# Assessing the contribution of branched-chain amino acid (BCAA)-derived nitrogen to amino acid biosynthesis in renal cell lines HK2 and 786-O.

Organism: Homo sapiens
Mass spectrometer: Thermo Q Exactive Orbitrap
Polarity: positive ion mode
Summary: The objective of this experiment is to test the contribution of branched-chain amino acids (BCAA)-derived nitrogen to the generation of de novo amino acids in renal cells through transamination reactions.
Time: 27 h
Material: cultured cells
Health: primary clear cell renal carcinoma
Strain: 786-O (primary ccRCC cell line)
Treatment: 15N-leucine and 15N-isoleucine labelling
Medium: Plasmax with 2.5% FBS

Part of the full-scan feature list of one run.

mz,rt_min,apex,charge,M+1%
98.984,3.80,5.9e5,-,-
139.097,3.80,3.0e5,-,-
198.087,3.80,1.4e5,-,-
112.112,3.82,5.3e5,-,-
130.049,3.84,1.0e6,1,7
201.123,3.84,1.6e5,-,-
219.097,3.84,1.3e5,-,-
137.045,3.84,1.3e5,-,-
217.117,3.86,1.5e5,-,-
129.127,3.86,1.1e5,-,-
146.081,3.86,9.3e4,-,-
171.076,3.88,1.7e5,-,-
274.909,3.88,1.1e5,-,-
159.027,3.88,1.0e5,-,-
413.264,3.90,1.5e5,-,-
187.107,3.92,2.0e5,-,-
262.164,3.95,8.5e5,1,14
98.984,3.95,5.6e5,-,-
148.096,3.95,1.5e5,-,-
309.202,3.97,3.2e5,1,23
145.979,3.97,8.3e4,-,-
179.048,3.99,9.2e4,-,-
405.198,4.01,2.6e5,-,-
133.104,4.01,2.5e5,-,-
348.988,4.01,1.2e5,-,-
350.985,4.01,1.1e5,-,-
87.093,4.03,9.8e5,-,-
121.072,4.03,1.1e5,-,-
432.067,4.03,8.5e4,-,-
112.050,4.05,5.7e5,-,-
102.066,4.05,2.5e5,-,-
250.079,4.05,1.4e5,-,-
430.069,4.05,8.6e4,-,-
259.078,4.08,7.8e4,-,-
151.111,4.10,1.0e5,-,-
215.023,4.10,9.2e4,-,-
277.094,4.10,7.6e4,-,-
100.112,4.12,9.6e5,-,-
88.075,4.12,7.1e5,1,7
141.065,4.12,1.4e5,-,-
